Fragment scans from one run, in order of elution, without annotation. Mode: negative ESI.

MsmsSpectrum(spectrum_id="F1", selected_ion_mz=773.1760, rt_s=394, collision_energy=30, peaks=[(641.001, 8), (587.126, 4), (567.120, 7), (564.501, 5), (547.114, 4), (546.492, 9), (527.107, 6), (507.102, 8), (487.096, 9), (467.089, 7), (447.083, 6), (427.077, 6), (309.280, 6), (283.265, 9), (282.252, 5), (281.249, 100), (196.895, 7), (152.996, 5), (119.035, 4), (116.929, 9), (101.024, 6), (89.024, 5)])

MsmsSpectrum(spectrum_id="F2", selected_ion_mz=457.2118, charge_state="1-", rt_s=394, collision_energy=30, peaks=[(411.246, 60), (410.247, 66), (394.198, 14), (393.186, 100), (392.238, 81), (391.235, 13), (355.125, 10), (284.187, 10)])

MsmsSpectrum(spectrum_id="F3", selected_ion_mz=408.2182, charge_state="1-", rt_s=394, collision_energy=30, peaks=[(408.219, 100), (391.295, 6), (391.235, 53), (339.147, 6), (311.153, 11), (273.077, 7), (272.093, 20), (202.146, 3)])

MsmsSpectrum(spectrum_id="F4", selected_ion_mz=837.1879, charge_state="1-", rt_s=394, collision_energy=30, peaks=[(786.649, 25), (651.141, 27), (631.135, 61), (611.127, 60), (591.123, 55), (571.114, 81), (552.111, 12), (551.108, 97), (531.101, 100), (511.095, 83), (491.089, 72), (471.081, 46), (451.075, 43), (431.067, 25), (411.062, 19), (284.268, 12), (283.264, 26), (281.249, 13), (269.247, 22), (241.012, 14), (152.996, 13), (116.929, 22)])

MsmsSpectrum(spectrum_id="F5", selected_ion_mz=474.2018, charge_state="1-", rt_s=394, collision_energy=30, peaks=[(431.194, 6), (383.122, 6), (342.075, 12), (341.076, 21), (148.953, 5), (61.988, 100)])

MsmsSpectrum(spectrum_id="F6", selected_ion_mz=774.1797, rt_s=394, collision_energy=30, peaks=[(642.990, 2), (641.990, 4), (625.259, 2), (568.130, 4), (567.125, 2), (547.500, 3), (528.114, 2), (511.174, 5), (508.106, 3), (507.111, 3), (487.099, 2), (283.263, 3), (282.252, 18), (281.249, 100), (253.218, 3), (227.032, 2), (196.896, 4), (178.885, 4), (152.996, 5), (119.035, 3), (116.929, 5)])

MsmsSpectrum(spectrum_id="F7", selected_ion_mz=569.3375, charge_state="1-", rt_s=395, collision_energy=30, peaks=[(523.332, 5), (505.322, 3), (392.237, 12), (391.234, 100)])

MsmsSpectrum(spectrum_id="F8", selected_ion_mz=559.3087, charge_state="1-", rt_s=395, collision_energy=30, peaks=[(391.235, 100), (128.774, 43), (84.333, 39), (79.764, 42), (65.423, 38)])

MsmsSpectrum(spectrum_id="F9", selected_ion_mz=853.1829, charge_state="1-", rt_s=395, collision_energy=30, peaks=[(607.110, 100), (134.895, 74), (119.759, 66), (96.142, 70)])

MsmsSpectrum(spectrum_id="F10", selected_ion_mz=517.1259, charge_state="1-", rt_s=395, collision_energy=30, peaks=[(385.121, 89), (384.123, 100), (347.013, 44), (82.590, 33), (54.888, 31)])

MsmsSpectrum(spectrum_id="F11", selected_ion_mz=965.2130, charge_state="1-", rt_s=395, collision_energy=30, peaks=[(759.156, 19), (740.153, 10), (739.152, 50), (719.143, 47), (699.140, 51), (680.138, 11), (679.134, 56), (660.130, 11), (659.127, 88), (640.128, 13), (639.120, 96), (620.117, 17), (619.114, 100), (600.111, 17), (599.108, 98), (580.104, 10), (579.101, 80), (559.095, 64), (539.087, 45), (519.081, 35), (499.075, 24), (479.068, 15)])

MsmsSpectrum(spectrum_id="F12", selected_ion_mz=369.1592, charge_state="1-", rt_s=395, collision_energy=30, peaks=[(323.333, 100), (323.154, 31), (168.990, 46), (84.868, 21)])

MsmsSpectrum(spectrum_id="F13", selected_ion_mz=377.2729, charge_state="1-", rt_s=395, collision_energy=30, peaks=[(146.247, 74), (136.360, 100), (70.821, 78), (55.297, 96)])

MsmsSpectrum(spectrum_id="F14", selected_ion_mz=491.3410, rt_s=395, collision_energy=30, peaks=[(434.266, 13), (433.264, 100)])

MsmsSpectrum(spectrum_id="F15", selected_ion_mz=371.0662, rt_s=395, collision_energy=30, peaks=[(339.005, 5), (303.033, 3), (224.031, 5), (223.029, 100), (223.007, 3), (149.010, 44), (89.043, 23)])

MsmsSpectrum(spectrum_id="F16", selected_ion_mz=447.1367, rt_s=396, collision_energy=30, peaks=[(430.217, 2), (401.133, 3), (393.195, 18), (362.157, 2), (287.046, 3), (270.035, 8), (269.034, 100)])

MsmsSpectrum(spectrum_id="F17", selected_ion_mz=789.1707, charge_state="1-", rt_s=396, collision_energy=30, peaks=[(477.078, 26), (283.266, 100), (282.255, 25), (281.249, 62), (223.195, 22), (177.887, 19), (152.996, 24), (116.929, 70)])

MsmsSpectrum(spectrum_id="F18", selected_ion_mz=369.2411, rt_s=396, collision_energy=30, peaks=[(323.334, 100), (323.153, 52), (240.833, 35), (174.837, 32), (168.990, 62), (120.094, 33)])

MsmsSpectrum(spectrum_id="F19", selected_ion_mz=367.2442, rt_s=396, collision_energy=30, peaks=[(298.121, 100), (283.100, 81), (231.067, 60), (186.181, 48), (136.906, 57)])

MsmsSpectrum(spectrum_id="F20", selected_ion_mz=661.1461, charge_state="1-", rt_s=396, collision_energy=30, peaks=[(587.436, 32), (569.420, 18), (529.177, 19), (511.167, 100), (500.248, 11), (241.219, 15), (175.041, 30), (107.971, 13)])

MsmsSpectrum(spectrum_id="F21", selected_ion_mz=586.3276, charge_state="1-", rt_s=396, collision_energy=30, peaks=[(541.255, 10), (533.146, 6), (461.099, 22), (419.051, 52), (306.186, 6), (61.988, 100)])

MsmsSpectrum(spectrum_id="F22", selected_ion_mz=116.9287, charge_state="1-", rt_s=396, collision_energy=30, peaks=[(116.929, 100), (99.926, 2)])

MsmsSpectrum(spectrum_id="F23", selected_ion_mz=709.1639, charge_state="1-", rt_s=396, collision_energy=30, peaks=[(651.339, 61), (583.302, 49), (541.251, 98), (523.114, 56), (503.109, 30), (463.097, 38), (443.087, 87), (424.356, 51), (423.085, 52), (403.077, 51), (390.964, 35), (389.969, 40), (388.968, 100), (383.072, 29), (274.880, 53), (241.219, 55), (100.077, 24)])

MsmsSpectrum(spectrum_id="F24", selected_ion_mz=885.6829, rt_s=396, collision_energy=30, peaks=[(853.530, 29), (827.545, 14), (826.538, 88), (825.693, 16), (825.531, 100), (745.773, 15), (707.519, 16), (627.256, 14), (625.262, 16), (548.242, 18), (547.242, 21), (535.238, 23), (531.240, 18), (515.210, 27), (491.247, 21), (487.252, 28), (476.225, 33), (303.235, 22), (286.727, 14), (283.266, 23), (241.012, 22), (116.929, 17)])

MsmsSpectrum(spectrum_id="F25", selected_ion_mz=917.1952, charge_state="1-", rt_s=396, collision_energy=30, peaks=[(711.147, 34), (691.141, 38), (671.137, 40), (434.455, 34), (307.210, 30), (116.929, 100), (105.132, 30)])

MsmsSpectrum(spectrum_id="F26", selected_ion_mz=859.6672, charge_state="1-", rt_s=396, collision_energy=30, peaks=[(800.671, 12), (799.666, 100), (798.659, 77), (797.657, 5), (309.280, 6), (308.268, 12), (307.265, 23), (284.268, 4), (283.265, 11), (281.247, 3), (279.233, 4), (255.233, 3), (169.047, 4), (168.043, 43), (116.929, 3)])

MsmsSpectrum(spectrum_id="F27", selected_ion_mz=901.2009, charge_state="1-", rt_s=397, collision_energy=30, peaks=[(842.528, 8), (715.155, 8), (695.151, 33), (675.139, 60), (656.133, 9), (655.133, 62), (635.127, 61), (616.117, 8), (615.120, 79), (596.118, 8), (595.114, 99), (576.111, 10), (575.108, 100), (555.101, 79), (535.096, 76), (515.087, 47), (495.082, 50), (475.075, 33), (455.067, 16), (435.061, 16), (116.929, 22), (114.935, 8)])

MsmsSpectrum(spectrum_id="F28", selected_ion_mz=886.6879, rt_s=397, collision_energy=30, peaks=[(857.770, 21), (854.540, 28), (839.026, 26), (827.551, 52), (826.524, 100), (755.085, 20), (492.253, 28), (477.231, 32), (476.223, 22), (362.187, 19), (279.232, 32), (103.070, 22)])

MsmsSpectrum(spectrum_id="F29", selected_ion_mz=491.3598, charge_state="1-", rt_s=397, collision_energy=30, peaks=[(434.265, 14), (433.264, 100)])

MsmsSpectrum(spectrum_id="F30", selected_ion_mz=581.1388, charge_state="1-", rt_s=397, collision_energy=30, peaks=[(342.135, 89), (271.179, 97), (143.066, 100), (110.898, 96)])

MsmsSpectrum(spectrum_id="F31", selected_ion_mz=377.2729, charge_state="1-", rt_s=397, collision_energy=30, peaks=[(308.780, 88), (296.722, 100), (159.806, 86), (92.619, 87), (85.484, 82), (84.464, 72), (73.846, 90), (56.121, 92)])

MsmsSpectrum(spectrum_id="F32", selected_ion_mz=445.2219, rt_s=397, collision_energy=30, peaks=[(429.217, 47), (428.216, 52), (361.152, 100), (360.155, 67), (270.093, 41)])

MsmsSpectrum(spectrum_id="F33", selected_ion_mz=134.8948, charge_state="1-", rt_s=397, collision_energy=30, peaks=[(134.939, 1), (134.922, 1), (134.916, 1), (134.895, 100), (134.868, 3)])

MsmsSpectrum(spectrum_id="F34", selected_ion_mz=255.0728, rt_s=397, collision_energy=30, peaks=[(163.623, 95), (137.554, 90), (129.253, 94), (77.442, 93), (64.166, 100), (54.971, 98), (50.462, 90)])

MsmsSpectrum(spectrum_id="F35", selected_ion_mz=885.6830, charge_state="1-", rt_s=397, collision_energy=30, peaks=[(854.526, 28), (827.542, 53), (826.528, 100), (797.575, 23), (283.264, 23), (279.235, 28), (219.124, 20)])

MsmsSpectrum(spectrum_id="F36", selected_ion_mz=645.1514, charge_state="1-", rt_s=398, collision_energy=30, peaks=[(627.521, 100), (626.262, 8), (599.557, 6), (598.550, 9), (576.310, 6), (513.168, 52), (512.170, 71), (511.168, 23), (508.328, 6), (479.108, 20), (466.280, 6), (459.100, 10), (439.093, 9), (419.089, 23), (407.189, 6), (399.081, 31), (379.077, 12), (359.070, 14), (339.062, 10), (319.056, 6), (255.234, 6), (116.929, 10)])

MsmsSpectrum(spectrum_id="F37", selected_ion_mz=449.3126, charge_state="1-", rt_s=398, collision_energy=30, peaks=[(271.034, 100), (268.556, 55), (185.270, 52), (135.291, 47), (71.361, 43), (70.840, 44), (54.259, 45)])

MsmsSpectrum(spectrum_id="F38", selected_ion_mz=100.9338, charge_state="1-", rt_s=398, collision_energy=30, peaks=[(100.934, 100), (73.030, 2), (59.014, 1)])

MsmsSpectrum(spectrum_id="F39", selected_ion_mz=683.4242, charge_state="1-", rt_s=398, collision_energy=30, peaks=[(507.951, 2), (506.323, 15), (505.321, 100), (426.395, 4), (384.360, 3), (383.356, 5), (229.790, 2)])

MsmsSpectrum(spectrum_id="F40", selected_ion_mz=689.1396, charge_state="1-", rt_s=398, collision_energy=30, peaks=[(521.061, 4), (504.056, 5), (503.054, 28), (389.968, 13), (388.968, 100), (388.903, 4), (269.249, 4), (255.234, 5), (253.216, 5), (241.218, 4), (110.986, 5)])

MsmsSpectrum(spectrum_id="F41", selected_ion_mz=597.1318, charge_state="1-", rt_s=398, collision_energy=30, peaks=[(506.328, 100), (469.217, 80), (202.157, 56), (180.187, 57)])

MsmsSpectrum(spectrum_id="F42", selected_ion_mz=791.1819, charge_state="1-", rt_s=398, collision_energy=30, peaks=[(641.001, 58), (485.101, 40), (453.048, 37), (374.450, 39), (300.033, 38), (283.266, 38), (255.234, 50), (116.929, 100), (104.974, 33)])

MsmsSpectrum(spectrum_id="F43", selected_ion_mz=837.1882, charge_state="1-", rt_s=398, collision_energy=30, peaks=[(786.659, 44), (785.658, 17), (722.242, 16), (651.140, 21), (631.135, 68), (611.128, 62), (591.122, 46), (571.113, 73), (551.109, 93), (531.101, 100), (511.095, 86), (491.089, 63), (471.082, 43), (451.073, 39), (431.070, 29), (411.064, 19), (283.266, 28), (269.249, 32), (255.234, 15), (241.013, 24), (152.996, 22), (116.929, 38)])

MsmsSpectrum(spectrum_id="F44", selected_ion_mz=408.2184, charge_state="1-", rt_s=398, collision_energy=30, peaks=[(408.219, 100), (391.235, 44), (339.146, 8), (311.153, 12), (273.077, 7), (272.094, 16), (92.890, 4)])

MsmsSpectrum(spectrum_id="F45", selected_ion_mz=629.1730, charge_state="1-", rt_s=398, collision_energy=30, peaks=[(608.877, 3), (584.302, 9), (583.298, 56), (575.185, 9), (462.100, 22), (461.098, 100), (329.003, 3), (76.991, 2)])

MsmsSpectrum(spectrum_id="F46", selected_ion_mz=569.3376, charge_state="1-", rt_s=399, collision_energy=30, peaks=[(523.332, 5), (505.322, 3), (392.237, 12), (391.234, 100)])

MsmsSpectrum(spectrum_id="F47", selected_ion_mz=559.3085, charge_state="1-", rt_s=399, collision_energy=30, peaks=[(391.235, 100), (317.650, 33), (238.170, 32), (227.643, 34), (200.117, 30), (141.769, 30), (114.783, 30), (111.289, 33), (59.404, 33)])

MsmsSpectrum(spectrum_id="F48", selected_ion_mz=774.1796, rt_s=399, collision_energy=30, peaks=[(642.000, 4), (565.507, 2), (511.169, 5), (509.289, 3), (508.108, 2), (283.266, 3), (282.253, 18), (281.249, 100), (267.232, 2), (253.218, 3), (196.894, 3), (171.006, 2), (152.996, 6), (119.035, 2), (116.929, 4), (89.024, 3), (81.076, 2)])

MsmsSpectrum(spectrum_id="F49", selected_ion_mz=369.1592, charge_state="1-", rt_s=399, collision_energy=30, peaks=[(323.333, 96), (323.154, 98), (209.066, 26), (168.989, 100)])

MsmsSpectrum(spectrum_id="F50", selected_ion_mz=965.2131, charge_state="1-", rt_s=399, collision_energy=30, peaks=[(759.161, 13), (739.153, 38), (719.147, 54), (699.141, 50), (679.131, 88), (660.128, 14), (659.125, 91), (640.128, 10), (639.120, 86), (620.116, 18), (619.112, 100), (601.882, 12), (600.115, 15), (599.109, 76), (580.109, 16), (579.103, 54), (559.097, 58), (540.090, 13), (539.088, 49), (519.083, 30), (499.075, 25), (479.073, 16)])

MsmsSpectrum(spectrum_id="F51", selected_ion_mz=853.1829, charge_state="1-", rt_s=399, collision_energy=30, peaks=[(587.108, 74), (567.105, 100), (199.213, 63), (134.895, 75), (111.120, 56)])

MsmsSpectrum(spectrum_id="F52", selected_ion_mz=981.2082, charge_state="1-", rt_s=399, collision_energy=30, peaks=[(735.143, 49), (715.139, 41), (695.134, 55), (675.120, 64), (655.119, 100), (635.117, 87), (615.112, 49), (610.349, 47), (595.094, 96), (569.079, 51), (509.060, 56), (489.053, 53), (469.043, 50), (279.235, 79), (255.233, 53), (175.823, 41)])

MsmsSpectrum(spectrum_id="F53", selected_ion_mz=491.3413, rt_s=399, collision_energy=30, peaks=[(434.266, 12), (433.264, 100)])

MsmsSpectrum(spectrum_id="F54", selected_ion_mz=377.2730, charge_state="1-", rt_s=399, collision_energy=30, peaks=[(183.597, 90), (132.719, 86), (112.765, 85), (56.070, 100)])

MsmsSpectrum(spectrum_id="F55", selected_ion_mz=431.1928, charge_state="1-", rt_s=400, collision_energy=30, peaks=[(431.193, 100), (413.183, 22), (178.912, 27), (177.903, 15), (162.916, 13), (130.906, 6)])

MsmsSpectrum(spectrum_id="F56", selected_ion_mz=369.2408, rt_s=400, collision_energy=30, peaks=[(323.332, 100), (323.156, 93), (190.771, 59), (168.990, 96), (119.907, 66), (75.951, 65)])

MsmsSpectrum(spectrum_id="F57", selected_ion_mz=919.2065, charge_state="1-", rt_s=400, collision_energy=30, peaks=[(673.139, 57), (653.130, 49), (635.841, 36), (613.125, 61), (593.109, 61), (573.106, 50), (553.105, 43), (192.234, 38), (116.929, 100)])

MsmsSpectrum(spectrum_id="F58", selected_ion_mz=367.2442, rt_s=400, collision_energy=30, peaks=[(350.172, 16), (349.171, 100), (331.164, 13), (299.260, 34), (298.121, 26), (283.100, 14), (247.108, 13), (223.954, 12), (132.945, 11), (59.062, 14)])

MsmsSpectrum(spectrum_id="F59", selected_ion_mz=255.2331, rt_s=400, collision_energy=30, peaks=[(255.233, 100), (129.977, 3)])

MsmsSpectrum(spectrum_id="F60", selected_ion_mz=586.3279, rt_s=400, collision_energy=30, peaks=[(541.248, 5), (533.138, 5), (461.103, 14), (419.051, 45), (93.974, 4), (61.988, 100)])

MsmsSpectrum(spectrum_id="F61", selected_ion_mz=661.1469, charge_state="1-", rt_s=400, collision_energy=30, peaks=[(587.435, 28), (569.426, 14), (538.056, 8), (529.182, 27), (512.171, 16), (511.167, 100), (442.993, 9), (241.219, 11), (175.041, 17), (116.929, 9), (73.019, 7)])

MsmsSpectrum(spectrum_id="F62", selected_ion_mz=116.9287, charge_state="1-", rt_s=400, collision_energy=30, peaks=[(116.929, 100), (99.926, 2)])

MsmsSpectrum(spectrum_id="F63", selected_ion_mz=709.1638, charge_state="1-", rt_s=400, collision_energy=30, peaks=[(651.338, 66), (583.300, 89), (541.252, 68), (523.114, 53), (463.096, 62), (443.092, 56), (423.082, 45), (403.076, 50), (390.967, 36), (389.969, 51), (388.968, 100), (383.071, 40), (274.883, 30), (241.218, 37), (166.932, 26), (76.894, 25)])

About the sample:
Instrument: Thermo Orbitrap Exploris 120
Strain: isolate ER1
Group: thermophile
Treatment: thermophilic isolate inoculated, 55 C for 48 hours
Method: negative ion mode
Material: sterilized milk culture
Sample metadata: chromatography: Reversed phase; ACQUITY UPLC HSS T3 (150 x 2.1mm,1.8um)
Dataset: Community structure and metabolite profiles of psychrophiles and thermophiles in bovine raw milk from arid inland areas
